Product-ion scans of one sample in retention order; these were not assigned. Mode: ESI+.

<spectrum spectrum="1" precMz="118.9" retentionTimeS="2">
<mass>57.8 58.8 71.9 72.8 100.0</mass>
<h>100 71 48 4 4</h>
</spectrum>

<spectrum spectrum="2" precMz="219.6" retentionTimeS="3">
<mass>89.9 101.8 118.0 119.0 121.1 176.1 177.1 200.1 201.1 202.2</mass>
<h>8 11 100 45 7 8 8 8 62 12</h>
</spectrum>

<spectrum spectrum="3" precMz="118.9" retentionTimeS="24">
<mass>57.8 58.8 59.9 71.8 72.9</mass>
<h>100 58 4 51 4</h>
</spectrum>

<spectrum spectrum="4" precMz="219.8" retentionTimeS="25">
<mass>89.9 102.0 116.9 118.0 119.1 132.9 175.1 176.1 201.0 202.0</mass>
<h>4 9 38 74 73 31 10 84 100 30</h>
</spectrum>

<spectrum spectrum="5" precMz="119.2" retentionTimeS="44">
<mass>57.8 58.8 59.9 71.8 72.9</mass>
<h>83 100 4 41 6</h>
</spectrum>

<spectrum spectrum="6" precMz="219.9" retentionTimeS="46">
<mass>102.0 116.8 117.9 119.0 160.0 163.1 176.1 177.0 201.1 202.1</mass>
<h>18 30 37 100 21 14 54 14 100 58</h>
</spectrum>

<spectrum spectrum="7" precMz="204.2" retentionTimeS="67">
<mass>73.8 100.0 112.9 114.1 125.0 126.0 142.9 158.1 185.0 186.0</mass>
<h>25 21 13 8 17 10 53 6 100 37</h>
</spectrum>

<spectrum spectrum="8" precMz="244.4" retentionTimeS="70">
<mass>120.0 147.0 181.0 185.0 200.1 217.1 225.0 226.0 227.0 228.1</mass>
<h>10 11 18 11 11 15 27 100 82 13</h>
</spectrum>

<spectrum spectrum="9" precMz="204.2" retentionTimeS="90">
<mass>73.9 100.0 112.9 114.0 125.0 126.0 143.0 144.0 185.0 186.1</mass>
<h>19 23 13 9 14 9 60 7 100 24</h>
</spectrum>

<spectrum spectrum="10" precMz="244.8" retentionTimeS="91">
<mass>120.0 147.0 155.9 181.1 185.1 200.1 217.1 226.1 227.0 228.0</mass>
<h>8 12 9 25 12 15 21 37 100 16</h>
</spectrum>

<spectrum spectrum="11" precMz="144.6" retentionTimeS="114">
<mass>83.9 86.0 97.0 97.9 101.9 126.0 126.9 127.9 131.8 132.4</mass>
<h>5 10 13 45 9 9 4 100 6 5</h>
</spectrum>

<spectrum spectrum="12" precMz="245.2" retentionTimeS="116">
<mass>129.0 147.0 156.0 181.1 185.1 200.1 217.0 226.0 227.0 228.1</mass>
<h>14 16 13 46 15 15 23 42 100 22</h>
</spectrum>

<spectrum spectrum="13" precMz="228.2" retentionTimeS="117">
<mass>69.9 84.1 179.0 184.0 185.1 197.1 199.1 209.1 210.1</mass>
<h>10 4 6 17 20 6 13 100 18</h>
</spectrum>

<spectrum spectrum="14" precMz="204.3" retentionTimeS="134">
<mass>73.9 100.0 112.9 114.0 125.0 126.1 142.9 158.1 185.0 186.1</mass>
<h>14 25 15 11 12 8 64 7 100 22</h>
</spectrum>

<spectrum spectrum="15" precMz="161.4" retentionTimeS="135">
<mass>59.8 83.9 89.9 101.9 102.9 129.9 131.9 132.9 142.9 144.0</mass>
<h>100 28 36 24 76 31 63 46 59 41</h>
</spectrum>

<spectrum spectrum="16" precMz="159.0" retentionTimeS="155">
<mass>69.8 73.9 98.8 111.9 112.9 113.8 114.9 115.9 131.9 141.1</mass>
<h>5 14 5 38 12 100 13 3 13 5</h>
</spectrum>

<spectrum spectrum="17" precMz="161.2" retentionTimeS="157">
<mass>59.9 83.9 89.9 102.0 102.9 129.9 132.0 132.9 142.9 144.0</mass>
<h>51 22 27 14 40 25 100 36 66 23</h>
</spectrum>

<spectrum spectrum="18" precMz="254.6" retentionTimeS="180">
<mass>122.9 194.1 195.1 196.0 212.0 220.1 237.1 238.1</mass>
<h>7 82 100 10 6 6 86 11</h>
</spectrum>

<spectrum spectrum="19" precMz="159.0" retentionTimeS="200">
<mass>73.9 98.8 111.9 112.9 113.9 114.9 131.8</mass>
<h>13 5 12 4 100 7 5</h>
</spectrum>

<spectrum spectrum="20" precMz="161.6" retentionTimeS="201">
<mass>59.9 84.0 89.9 102.0 102.9 115.0 130.1 132.9 142.9 143.9</mass>
<h>92 23 52 26 100 13 30 92 74 43</h>
</spectrum>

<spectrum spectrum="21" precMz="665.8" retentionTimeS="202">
<mass>493.2 523.2 524.2 550.4 590.3 605.3 606.3 619.3 647.3 648.3</mass>
<h>21 100 23 22 28 88 25 54 83 25</h>
</spectrum>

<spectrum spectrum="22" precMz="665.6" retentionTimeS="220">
<mass>493.3 523.2 524.2 538.2 590.3 605.3 606.3 619.3 647.3 648.3</mass>
<h>23 100 20 21 29 87 26 53 83 25</h>
</spectrum>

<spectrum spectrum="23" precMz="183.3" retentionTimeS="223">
<mass>112.0 136.0 137.0 138.1 164.1 164.9 166.0 174.1</mass>
<h>3 18 3 3 4 100 15 3</h>
</spectrum>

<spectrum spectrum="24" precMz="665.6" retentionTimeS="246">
<mass>493.2 523.2 524.2 550.3 590.3 605.3 606.3 619.3 647.3 648.3</mass>
<h>24 100 24 21 30 77 25 52 76 23</h>
</spectrum>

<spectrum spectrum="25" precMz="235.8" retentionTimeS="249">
<mass>109.9 118.0 137.9 148.9 162.0 166.0 190.0 192.0 207.0 217.0</mass>
<h>42 83 12 21 51 100 18 9 62 17</h>
</spectrum>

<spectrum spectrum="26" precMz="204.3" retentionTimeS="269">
<mass>74.0 99.9 113.9 125.0 125.8 143.0 157.9 185.0 185.9 187.2</mass>
<h>11 24 9 16 9 46 11 100 17 8</h>
</spectrum>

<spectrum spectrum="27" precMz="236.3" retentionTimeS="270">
<mass>110.0 117.9 138.0 148.9 162.0 165.9 190.0 192.1 207.0 217.1</mass>
<h>41 81 11 22 53 100 19 10 59 17</h>
</spectrum>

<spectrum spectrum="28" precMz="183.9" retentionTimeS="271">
<mass>109.0 111.9 125.0 137.1 138.1 152.0 155.1 165.1 166.1 175.0</mass>
<h>6 12 25 12 11 5 7 100 96 6</h>
</spectrum>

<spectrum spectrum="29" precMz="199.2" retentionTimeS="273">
<mass>154.1 155.0 179.9 181.0</mass>
<h>100 11 4 14</h>
</spectrum>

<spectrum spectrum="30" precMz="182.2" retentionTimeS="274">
<mass>99.1 127.0 136.9 137.9 153.1 153.9 155.0 164.0</mass>
<h>4 6 18 53 6 100 31 5</h>
</spectrum>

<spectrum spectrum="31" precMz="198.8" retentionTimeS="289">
<mass>154.0 155.0 162.9 180.0 181.0</mass>
<h>100 11 4 16 14</h>
</spectrum>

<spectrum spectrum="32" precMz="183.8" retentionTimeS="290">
<mass>104.9 112.0 123.0 125.0 137.0 138.0 152.1 155.1 165.0 166.1</mass>
<h>18 7 7 18 12 13 6 13 100 59</h>
</spectrum>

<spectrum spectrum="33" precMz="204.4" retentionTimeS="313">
<mass>74.0 99.9 112.9 114.0 125.0 126.0 143.0 158.0 185.0 186.1</mass>
<h>10 25 12 11 14 10 54 9 100 25</h>
</spectrum>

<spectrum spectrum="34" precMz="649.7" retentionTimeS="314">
<mass>325.1 477.2 489.3 507.2 574.3 589.4 603.3 604.3 631.3 632.3</mass>
<h>22 20 24 85 22 50 52 17 100 33</h>
</spectrum>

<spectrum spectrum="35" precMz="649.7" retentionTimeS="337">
<mass>325.1 477.2 489.3 507.3 574.3 589.3 603.3 604.3 631.3 632.3</mass>
<h>21 22 24 76 20 47 48 17 100 33</h>
</spectrum>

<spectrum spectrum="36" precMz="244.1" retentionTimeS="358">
<mass>129.1 147.0 156.0 167.9 184.0 185.1 217.2 224.9 226.0 227.0</mass>
<h>7 13 7 38 5 7 8 100 78 49</h>
</spectrum>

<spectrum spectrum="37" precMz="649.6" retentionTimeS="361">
<mass>325.1 477.2 489.2 507.3 522.2 574.3 589.3 603.3 631.3 632.3</mass>
<h>21 23 22 81 18 23 54 46 100 34</h>
</spectrum>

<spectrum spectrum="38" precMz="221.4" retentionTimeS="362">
<mass>104.0 116.9 118.0 132.8 161.0 163.0 176.1 177.1 203.2 204.0</mass>
<h>29 61 10 33 11 9 100 23 24 9</h>
</spectrum>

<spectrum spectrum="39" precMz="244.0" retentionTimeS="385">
<mass>113.9 129.0 147.1 168.0 185.1 200.0 209.0 225.0 226.1 227.0</mass>
<h>6 6 10 38 6 9 6 100 89 55</h>
</spectrum>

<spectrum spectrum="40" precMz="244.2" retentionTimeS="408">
<mass>113.9 129.0 147.0 156.0 168.0 181.1 225.0 226.0 227.0 228.2</mass>
<h>6 6 12 9 41 6 100 50 41 6</h>
</spectrum>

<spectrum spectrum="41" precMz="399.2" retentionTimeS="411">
<mass>250.0 252.1 261.1 283.1 298.1 354.2 380.2 381.2 382.0 383.1</mass>
<h>100 11 18 10 48 10 62 41 66 12</h>
</spectrum>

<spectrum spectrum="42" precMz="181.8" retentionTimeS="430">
<mass>118.9 136.0 160.4 164.0 164.9</mass>
<h>12 21 4 7 100</h>
</spectrum>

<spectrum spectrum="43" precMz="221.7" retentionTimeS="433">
<mass>103.9 117.0 118.0 136.0 163.0 175.1 177.1 203.1 204.0 205.1</mass>
<h>100 12 23 9 8 10 43 37 31 10</h>
</spectrum>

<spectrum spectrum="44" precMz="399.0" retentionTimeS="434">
<mass>250.1 264.0 284.1 285.2 298.1 307.7 380.3 381.2 382.1</mass>
<h>100 6 7 3 30 3 17 23 19</h>
</spectrum>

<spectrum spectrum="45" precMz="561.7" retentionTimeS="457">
<mass>201.0 243.1 244.2 319.2 320.3 361.2 362.3 401.3 443.2 444.2</mass>
<h>55 80 8 100 15 52 6 23 74 13</h>
</spectrum>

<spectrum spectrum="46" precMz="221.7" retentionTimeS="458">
<mass>104.0 117.0 118.1 134.0 163.2 175.0 176.0 177.1 203.1 204.1</mass>
<h>100 20 33 12 13 35 14 61 73 30</h>
</spectrum>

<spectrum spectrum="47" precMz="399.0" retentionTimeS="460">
<mass>250.1 270.0 284.0 298.2 380.2 381.2 382.2 383.1</mass>
<h>100 4 3 47 28 24 34 3</h>
</spectrum>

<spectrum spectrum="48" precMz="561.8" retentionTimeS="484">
<mass>201.0 243.1 319.3 320.2 361.2 362.3 401.2 443.2 444.2 543.3</mass>
<h>56 74 100 12 51 7 23 75 15 8</h>
</spectrum>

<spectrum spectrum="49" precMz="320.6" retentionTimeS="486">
<mass>140.0 191.1 201.1 204.0 261.0 301.1 302.1 303.1 304.2 312.0</mass>
<h>16 10 13 40 21 54 54 82 18 100</h>
</spectrum>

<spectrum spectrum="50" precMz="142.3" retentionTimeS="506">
<mass>74.0 74.9 95.9 96.9 100.9</mass>
<h>5 13 7 100 24</h>
</spectrum>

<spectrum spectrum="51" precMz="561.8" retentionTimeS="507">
<mass>201.0 243.1 244.2 319.2 320.3 361.2 362.3 401.2 443.2 444.2</mass>
<h>52 75 9 100 14 53 9 20 77 12</h>
</spectrum>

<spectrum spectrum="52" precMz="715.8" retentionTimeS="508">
<mass>319.2 320.3 397.3 398.4 401.2 515.4 516.5 519.3 597.4 598.4</mass>
<h>100 15 86 18 57 56 14 13 76 16</h>
</spectrum>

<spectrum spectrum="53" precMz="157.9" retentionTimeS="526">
<mass>74.0 75.0 98.9 112.0 113.0 114.1 131.9</mass>
<h>13 8 5 38 89 100 3</h>
</spectrum>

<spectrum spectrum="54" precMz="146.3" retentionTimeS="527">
<mass>59.9 85.9 86.9 97.0 97.9 103.9 127.9 129.0 129.9</mass>
<h>3 12 13 7 4 14 100 25 16</h>
</spectrum>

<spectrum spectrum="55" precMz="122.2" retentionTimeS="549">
<mass>80.9 92.9 103.0 103.9 105.0 110.4</mass>
<h>25 3 12 12 100 15</h>
</spectrum>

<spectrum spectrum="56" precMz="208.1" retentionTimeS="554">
<mass>69.9 83.9 112.0 125.0 152.0 152.9 181.1</mass>
<h>11 40 6 100 7 35 94</h>
</spectrum>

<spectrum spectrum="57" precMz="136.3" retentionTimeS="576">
<mass>81.0 91.2 102.9 107.0 118.9 123.9 124.5 127.0 132.9</mass>
<h>9 4 15 16 50 100 6 5 5</h>
</spectrum>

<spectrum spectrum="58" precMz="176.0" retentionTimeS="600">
<mass>59.9 116.0 130.0 157.0 158.0 158.9</mass>
<h>40 31 25 100 72 25</h>
</spectrum>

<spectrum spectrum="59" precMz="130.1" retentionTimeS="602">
<mass>59.9 69.9 70.9 72.0 83.9 88.0 111.9</mass>
<h>28 100 12 7 35 9 16</h>
</spectrum>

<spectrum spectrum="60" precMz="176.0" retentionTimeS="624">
<mass>59.9 112.0 115.9 129.9 131.0 157.0 158.0 159.0</mass>
<h>50 3 37 26 4 100 74 30</h>
</spectrum>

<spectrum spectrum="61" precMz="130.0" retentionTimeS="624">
<mass>59.9 69.8 70.9 72.0 83.9 88.0 111.9</mass>
<h>17 100 6 5 26 11 17</h>
</spectrum>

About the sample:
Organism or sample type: Streptomyces coelicolor
Instrument: LTQ FT
Preparation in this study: nanoDESI-MS directly from colonies on agar; polar and non-polar extraction solvents; LTQ FT instrument.
Run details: material: colony on agar; strain: M145
Dataset: Streptomyces coelicolor vs. bacterial signaling molecules
